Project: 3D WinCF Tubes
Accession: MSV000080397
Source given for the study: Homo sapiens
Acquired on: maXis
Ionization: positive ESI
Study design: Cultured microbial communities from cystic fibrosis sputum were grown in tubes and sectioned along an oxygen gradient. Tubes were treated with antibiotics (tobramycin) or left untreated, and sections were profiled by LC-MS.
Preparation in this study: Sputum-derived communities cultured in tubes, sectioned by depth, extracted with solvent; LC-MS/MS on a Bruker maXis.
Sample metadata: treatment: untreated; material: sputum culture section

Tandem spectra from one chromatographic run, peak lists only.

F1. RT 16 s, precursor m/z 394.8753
112.8918:86 126.0720:87 164.9283:471 180.9021:999 181.0050:83 182.8970:155 186.9086:364 196.8776:163 202.8860:188 212.8574:83 220.8950:85 244.1414:92 244.8796:99 304.8366:191

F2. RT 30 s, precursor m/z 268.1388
86.0923:70 94.0359:78 105.0297:32 110.0310:240 111.0357:31 119.0316:106 122.0638:33 132.0970:98 137.0432:999 138.0460:152 152.0522:107

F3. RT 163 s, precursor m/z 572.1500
86.0531:127 99.0442:189 127.0421:158 127.0847:193 136.0577:145 152.0536:999 225.0907:121 325.1458:121 356.1893:123 403.1707:125 421.2385:138 439.1855:121 481.2522:127 500.2221:138

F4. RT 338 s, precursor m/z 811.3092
132.9824:67 140.0662:65 184.0753:81 266.1360:63 409.1530:63 414.1562:84 425.1357:999 426.1358:287 427.1385:207 427.1782:70 427.2316:64 543.0711:61 626.8213:69 770.8909:61

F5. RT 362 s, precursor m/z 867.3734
437.1943:52 453.1676:999 454.1714:290 455.1696:146 456.1703:31

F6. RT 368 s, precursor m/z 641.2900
119.0803:238 167.0337:165 175.0432:167 220.0600:153 233.0737:417 235.0637:259 245.1044:153 300.1154:860 367.1489:528 434.1837:382 435.1777:170 437.1949:999 438.1954:332 514.1951:160

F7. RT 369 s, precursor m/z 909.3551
119.0819:76 184.0704:133 437.1908:999 438.1389:94 438.1954:335 453.1566:122 458.2292:73 491.1244:137 492.1345:172 495.1466:295 497.1436:100 499.1570:190 500.1752:71 736.5392:79

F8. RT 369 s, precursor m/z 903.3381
184.0695:102 277.0713:106 378.0643:102 414.2374:115 437.1855:204 477.2999:108 489.1345:999 490.1359:126 491.1358:354 493.1292:111 507.1312:199 509.1386:153 711.0463:109 721.3081:117

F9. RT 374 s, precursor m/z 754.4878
107.9634:68 184.0749:160 184.0997:75 186.0686:68 231.0248:71 380.0160:73 393.2071:73 437.1956:999 437.2630:71 438.1978:172 439.2018:192 473.0764:67 477.0104:70 577.1874:78

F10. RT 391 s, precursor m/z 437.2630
124.1127:149 149.0548:186 158.0525:145 248.1387:164 277.1181:145 279.0884:303 303.1168:186 317.1432:350 318.1443:203 323.1590:174 335.1530:999 336.1566:184 353.1620:375 354.1611:190

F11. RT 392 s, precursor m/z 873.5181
323.1578:207 335.1476:287 353.1662:235 354.1665:128 371.3199:117 377.1458:126 424.1978:115 558.2656:128 595.3328:999 596.3334:358 598.3139:121 613.3450:124 687.6190:128 690.6561:117

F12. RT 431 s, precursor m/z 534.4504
112.1128:154 189.0820:115 189.1230:136 242.2831:999 243.2852:192 259.1617:130 280.1539:117 293.1706:182 294.1697:147 356.0801:147 378.1573:121 405.1885:128 499.1773:123 518.2359:128

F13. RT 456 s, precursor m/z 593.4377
165.1123:66 233.0229:70 255.0311:75 260.0043:74 281.1499:68 293.1696:999 293.2297:96 294.1732:135 321.2389:84 322.2457:67 323.2609:206 339.2174:65 570.2825:65 570.4012:66

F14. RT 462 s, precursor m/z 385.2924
79.0522:100 109.0610:90 133.0631:92 135.1119:101 166.0615:142 181.0645:101 189.1454:96 261.2081:100 268.2947:94 297.3121:100 311.2894:109 321.2513:96 324.3234:430 385.2931:999

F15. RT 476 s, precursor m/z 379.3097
62.0034:108 124.9955:96 140.9995:115 182.0829:316 183.0864:175 184.0965:84 189.0245:79 195.0900:205 209.1055:91 237.1396:84 310.8362:88 326.1465:89 338.1669:112 379.3109:999

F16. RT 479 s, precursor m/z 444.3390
82.9430:245 93.0655:190 101.0406:284 120.0059:209 145.0772:269 181.1179:209 261.1276:229 262.1436:209 269.1353:194 281.3302:201 343.1943:201 345.3373:284 377.2192:221 444.3365:999

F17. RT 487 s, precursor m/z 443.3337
93.0616:181 99.0521:137 146.0581:146 161.0077:144 166.1023:169 167.0157:146 176.1416:137 181.9695:134 209.1289:144 234.1867:134 285.1237:155 334.1729:151 399.2210:151 443.3349:999

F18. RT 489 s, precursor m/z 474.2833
96.0753:260 119.0452:154 124.9979:149 174.1257:254 175.1088:194 176.1494:171 202.1215:587 212.2074:177 221.1405:188 238.1405:350 239.1453:156 302.1333:299 362.1562:299 474.2856:999

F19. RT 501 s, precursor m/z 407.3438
124.9980:119 131.1026:142 140.8533:131 141.0540:114 145.0435:115 184.0712:899 184.8338:110 185.0744:117 194.1008:121 239.0607:129 264.2659:999 292.2908:119 330.1403:117 405.3321:127

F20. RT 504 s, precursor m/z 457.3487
91.0473:69 104.1066:56 130.0590:54 144.0837:80 146.0963:55 158.0947:58 168.0794:122 174.1463:102 187.0510:72 192.1476:57 248.1101:57 378.3142:57 438.3341:79 457.3500:999

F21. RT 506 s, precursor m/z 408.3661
93.0642:105 109.1084:139 134.0897:118 157.0964:109 184.0722:999 185.0751:175 189.1584:113 195.1184:216 233.1925:122 255.1291:109 264.2652:414 265.2759:107 298.2704:144 362.0955:111

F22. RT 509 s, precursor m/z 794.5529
140.0655:763 184.0708:999 186.0750:226 337.3305:174 495.3985:184 535.4311:626 536.4471:297 606.5507:165 617.5187:422 618.5137:228 635.5226:169 653.5375:232 658.4417:200 679.4166:365

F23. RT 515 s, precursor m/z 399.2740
79.0490:73 106.0734:72 125.0558:131 137.1319:66 143.0800:65 153.0525:999 154.0545:112 163.1082:69 166.0640:78 172.0656:83 184.0754:65 264.2677:161 317.2022:73 350.3088:75

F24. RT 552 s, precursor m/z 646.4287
147.1146:198 184.0699:290 284.1611:190 340.1738:227 360.1397:256 372.2383:240 403.2625:211 437.2669:200 584.3973:237 585.3936:280 586.3993:467 644.4095:999 644.5275:190 646.4366:380

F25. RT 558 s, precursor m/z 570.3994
161.0933:94 177.1056:71 187.0688:78 189.0871:99 205.0820:160 218.1528:110 220.1658:98 223.0913:109 251.0903:999 252.0903:301 262.1463:75 269.0977:202 381.2248:91 531.3350:73

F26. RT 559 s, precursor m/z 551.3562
179.0680:140 185.0795:571 197.0783:145 205.0843:207 250.1454:202 251.0910:441 380.3925:163 411.3845:377 412.3863:274 437.2168:297 438.2172:138 439.2288:285 549.3403:999 551.3538:955

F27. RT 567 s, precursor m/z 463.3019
155.0548:94 161.0526:99 176.0671:88 184.0699:97 211.1570:105 225.1069:85 326.2969:103 351.1761:251 394.7758:84 407.2386:84 408.2466:85 421.1964:93 435.3889:91 463.3006:999

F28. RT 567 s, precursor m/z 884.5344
184.0703:213 204.0965:155 282.2835:194 283.0152:261 305.9788:177 416.1710:194 416.1978:185 463.3034:168 473.2386:166 565.2286:168 639.3005:201 880.4969:162 880.6315:160 884.5367:999

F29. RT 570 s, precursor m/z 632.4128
182.0755:199 205.0822:207 233.0799:216 248.1300:207 251.0889:332 308.1489:189 309.1530:193 310.1602:177 326.1632:175 356.0731:274 570.3764:171 572.3994:230 630.3967:296 632.4133:999

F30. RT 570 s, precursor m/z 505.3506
132.0900:101 133.0651:101 153.1303:119 167.1053:134 223.0956:121 226.0956:101 340.1989:106 392.2094:117 393.2255:447 394.2276:152 482.3293:112 503.2805:106 503.3309:147 505.3473:999
